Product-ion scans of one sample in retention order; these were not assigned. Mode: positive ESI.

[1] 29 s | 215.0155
mass/charge  Abund
215.0127  999
212.0231  110
196.1302  110
193.0059  143
192.9760  89
179.0185  118
178.0511  93
175.0044  105
174.9744  122
173.9867  341
172.9776  93
166.0683  93
163.0503  143
156.9804  89
155.9729  746
153.9803  118
150.9701  219
145.0352  114
144.0228  89
142.9367  97
142.0858  148
136.9314  67
132.9586  675
131.9612  76
130.0460  143
128.9853  152
118.9138  76
111.9803  122

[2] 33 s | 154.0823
mass/charge  Abund
154.0820  999
150.9629  124
142.9537  276
138.0504  117
136.0138  282
132.9579  565
128.0229  93
126.0061  165
125.0690  107
115.0212  59
110.0343  400
109.9887  72
108.9590  65
100.9420  55
100.0388  62
98.9529  110
90.9467  62

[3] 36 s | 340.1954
mass/charge  Abund
338.1891  67
338.1189  35
321.1567  25
317.1740  34
305.1484  25
293.3191  29
282.0514  29
258.0999  29
244.1455  55
233.0461  28
222.0458  34
210.9868  27
209.0916  32
208.0775  33
204.0453  34
192.1368  25
182.9994  40
179.1077  25
176.0886  41
164.0323  27
133.1050  189
132.9855  24
132.1008  999
124.0063  31
121.0859  33
117.1500  28
98.9865  34
86.0943  339

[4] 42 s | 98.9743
mass/charge  Abund
98.9743  999
78.5180  44

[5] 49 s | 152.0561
mass/charge  Abund
152.0574  999
146.9975  128
138.0010  104
135.0602  52
135.0281  346
132.9566  199
130.9990  114
130.9617  57
128.9994  189
128.9816  114
109.9864  104
100.9852  142

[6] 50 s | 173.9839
mass/charge  Abund
173.9829  999
165.0095  175
160.0755  165
155.9731  934
151.8685  75
150.9707  470
148.9713  90
146.0635  155
145.0038  115
142.9491  55
139.0002  120
133.9602  115
133.0632  90
132.9580  799
132.9350  145
131.9680  105
130.9606  155
128.9844  415
128.0438  165
127.0212  110
116.9553  105
116.9245  115
112.9795  80
104.9803  160
102.9691  105
98.9729  120

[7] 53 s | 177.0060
mass/charge  Abund
161.0771  104
160.0730  847
159.9938  84
159.0039  228
142.9445  88
135.0325  120
134.9925  128
133.9581  44
130.0861  200
126.0243  120
116.9830  288
116.0583  48
98.9739  999
83.0079  128

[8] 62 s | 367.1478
mass/charge  Abund
365.1473  398
350.1122  252
349.1366  358
303.0533  293
276.1300  528
274.9714  260
258.1152  439
253.0176  358
247.1041  707
235.0101  943
230.1045  585
230.0762  999
225.0853  293
212.0605  268
208.9728  422
205.9647  358
200.0699  301
194.0021  301
193.0034  317
184.0738  520
174.9897  276
172.0690  260
170.0600  455
168.0861  276
166.0586  268
160.0712  293
156.0818  829
149.1342  341

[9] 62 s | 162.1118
mass/charge  Abund
162.1109  999
145.0086  52
144.9773  61
144.0670  63
143.9938  63
143.0175  75
142.9516  102
134.0448  61
132.0762  50
131.0241  88
131.0003  94
120.0438  66
118.9822  58
118.9384  80
116.0579  75
102.0824  75
98.9744  121
84.9552  55

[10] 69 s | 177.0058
mass/charge  Abund
177.0086  261
166.9911  58
161.0547  87
159.0949  90
158.9942  217
158.9776  141
156.0706  101
151.9628  65
134.9963  98
134.9636  101
132.9540  65
119.0479  94
110.0172  112
100.9894  51
98.9761  999
86.0927  101

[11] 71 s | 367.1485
mass/charge  Abund
367.1481  999
365.1267  104
332.1139  144
331.1285  186
314.1034  102
294.1547  75
294.1252  82
271.0988  84
271.0625  87
254.0251  93
253.0191  102
247.1053  218
235.0198  129
230.0782  415
229.1007  102
208.0742  84
201.0747  95
188.0609  124
184.0740  215
172.0737  95
170.0607  124
158.0948  95
158.0647  127
156.0847  162
154.0623  75
144.0768  100
130.0624  95
129.0708  151

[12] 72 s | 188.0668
mass/charge  Abund
188.0659  999
171.9616  20
170.8665  49
168.9492  18
166.9638  20
166.0961  33
165.0016  38
164.0490  15
161.0113  25
159.0173  16
149.0451  31
146.9961  78
143.1136  56
143.0007  22
142.9533  48
132.1002  44
131.9731  27
129.1402  27
126.9888  28
120.9769  21
98.9749  217
97.9691  28
86.0970  39

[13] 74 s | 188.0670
mass/charge  Abund
188.0653  999
179.0429  48
176.0230  36
171.1057  58
170.9815  36
165.0057  34
163.0188  58
161.0955  46
161.0089  48
153.0065  28
146.9937  86
145.0072  62
143.9913  26
143.1208  94
143.1108  64
142.9987  76
134.9852  46
134.9673  50
132.1010  60
116.9846  56
109.0980  46
100.9912  34
99.9763  54
98.9739  150
97.9609  54

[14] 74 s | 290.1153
mass/charge  Abund
290.1160  399
288.2854  69
284.9817  111
272.1558  86
249.9994  107
249.0294  86
246.1227  77
244.0810  429
235.0113  73
230.0813  94
229.0678  206
225.0310  86
219.0710  94
212.9492  69
202.0876  73
201.0904  103
200.0834  999
200.0522  90
198.9880  99
170.9982  73
168.0478  107
167.0028  141
166.0838  81
159.0243  137
143.0019  107
134.9577  73
124.0409  150
120.0808  129

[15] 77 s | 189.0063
mass/charge  Abund
189.0050  291
183.0119  74
179.0182  85
165.0018  103
162.9685  85
161.0436  44
161.0125  144
146.9691  59
146.9194  66
145.0079  81
144.9553  125
143.1157  453
142.9998  428
132.1002  376
128.9869  192
121.9713  70
116.9817  70
113.9577  70
102.9950  107
99.9767  88
98.9743  999

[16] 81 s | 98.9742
mass/charge  Abund
98.9745  999

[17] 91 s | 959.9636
mass/charge  Abund
959.9601  999
957.9766  230
927.9282  92
922.0170  162
813.7385  71
810.7690  56
797.4153  71
780.4830  53
763.6860  67
729.9990  92
701.9984  56
700.5989  85
692.8647  53
616.7806  88
598.6039  99
582.8342  60
564.8725  85
549.8472  74
485.9414  71
476.9156  56
458.5067  46
454.9363  95
437.2937  49
427.9691  67
418.9568  64
284.9928  64
134.9999  64
107.0313  113

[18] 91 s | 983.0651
mass/charge  Abund
924.0182  77
923.0126  289
922.4285  33
922.1718  33
922.0110  999
921.3301  33
883.0914  37
839.2679  37
817.5390  34
789.9825  163
751.3271  45
741.0066  48
693.2053  38
677.9802  54
675.9736  50
610.9031  35
527.1829  27
526.5118  26
454.8211  35
423.9344  29
395.0559  38
345.9234  29
341.3544  39
330.8421  29
291.0785  37
174.0369  35
169.9682  28
158.0460  40

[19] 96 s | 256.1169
mass/charge  Abund
256.1146  437
244.1590  102
239.1553  169
225.8393  110
215.9933  236
215.0599  98
212.9702  110
211.2002  114
197.0385  248
177.0049  106
176.9642  118
174.9857  98
173.9841  476
162.9882  134
156.9729  102
155.9731  999
153.9793  291
150.9691  130
149.0233  118
143.9802  126
142.9573  122
142.0415  98
132.9357  122
128.9849  94
113.0219  153
111.0729  98
98.9714  118
85.0279  338

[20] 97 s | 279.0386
mass/charge  Abund
277.2068  110
240.9503  147
238.9491  207
237.0251  341
230.0186  101
221.0325  147
213.9832  124
207.0159  267
203.0385  124
203.0120  129
195.0201  391
194.9734  110
193.0294  138
192.9995  129
178.0246  115
177.0054  691
170.9151  129
169.0817  115
164.9787  115
163.0005  106
158.9980  999
156.9776  138
150.0138  97
149.0228  106
98.9744  557
97.0984  129
95.0868  184
87.0524  157

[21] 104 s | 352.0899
mass/charge  Abund
350.1871  107
350.1031  88
328.0714  188
309.0587  92
298.0628  122
297.0971  96
291.9825  103
291.1185  122
287.9902  107
284.8979  115
283.2007  142
282.0427  96
275.1109  122
262.8463  107
262.8160  130
247.0456  176
227.0563  115
221.0453  103
218.8817  84
187.0290  92
167.0415  100
166.0609  100
140.0276  92
136.0608  103
124.9687  92
113.0541  126
112.0494  999
97.0263  180

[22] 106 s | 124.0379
mass/charge  Abund
124.0379  999
106.0036  71
102.9687  64
80.0475  178
79.0528  48

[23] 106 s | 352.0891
mass/charge  Abund
350.2138  66
335.3283  66
331.2125  69
307.0772  86
295.2004  122
291.8952  89
279.0733  69
278.9927  101
270.0736  72
264.9233  83
239.0939  72
238.0809  69
235.0450  143
227.0660  78
226.8559  72
226.0907  89
209.9229  78
206.9332  104
205.1428  63
199.8738  98
177.0331  81
176.9379  72
173.0554  98
155.9710  89
131.0886  66
127.9957  63
112.0491  999
95.0236  83

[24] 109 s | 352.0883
mass/charge  Abund
350.2057  88
340.8627  47
323.0265  58
311.1937  86
309.0015  47
299.2376  70
294.1843  44
279.9550  58
279.0558  56
261.9648  77
261.0222  65
258.9026  49
250.9214  51
249.0091  47
238.9964  54
230.1101  54
224.0574  47
219.8628  44
202.0795  61
182.0800  54
158.0179  77
133.0298  51
132.9718  58
120.0847  65
115.9510  84
113.0307  77
112.0487  999
97.0303  370

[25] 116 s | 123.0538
mass/charge  Abund
123.0528  999
106.0283  111
96.1379  96

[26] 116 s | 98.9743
mass/charge  Abund
98.9740  999
89.9339  39

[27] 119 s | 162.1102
mass/charge  Abund
162.1121  999
160.1080  120
145.0068  174
144.9812  360
143.9593  91
142.9620  58
139.0215  65
138.9921  51
133.0142  91
125.0208  185
120.9767  58
119.0157  131
118.9930  76
118.0613  153
116.9861  218
116.9639  87
101.0050  149
100.9908  73
100.9725  98
98.9741  661

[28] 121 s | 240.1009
mass/charge  Abund
240.1031  999
238.0896  32
230.0772  25
222.0715  41
222.0022  66
220.0726  46
218.8803  35
214.8799  28
212.0726  41
198.9785  25
198.9531  50
196.9742  37
196.1129  55
195.0970  46
182.9910  19
179.0076  39
178.9804  21
177.0050  131
171.9349  28
162.9828  37
158.9958  32
116.9688  50
98.9752  138

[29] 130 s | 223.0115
mass/charge  Abund
212.0158  100
205.0331  78
205.0103  128
204.9758  96
203.9680  47
200.9928  72
199.0116  118
198.9430  162
195.0001  134
177.0029  93
169.1393  103
166.0841  81
163.9663  84
163.0356  93
163.0182  68
162.9861  93
158.9933  190
146.0526  53
140.9653  84
121.0842  96
120.0791  999
119.0489  68
98.9736  224
84.9594  103

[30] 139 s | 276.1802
mass/charge  Abund
276.1786  999
240.9726  59
237.0707  62
237.0226  62
233.9812  78
217.0995  64
217.0340  56
217.0086  59
216.0518  59
215.9957  81
200.2029  81
195.0165  140
177.1553  67
177.0163  113
173.9773  59
162.9943  83
160.9838  59
158.9903  83
157.0308  75
155.9737  78
154.9349  67
149.0184  134
142.9479  67
111.9859  62
100.9913  64
98.9717  56
97.0245  56
85.0251  91

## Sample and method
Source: Mus musculus
Mass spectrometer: maXis
Preparation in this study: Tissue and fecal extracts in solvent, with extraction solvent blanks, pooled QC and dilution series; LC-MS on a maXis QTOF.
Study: CalTech murine model autism study
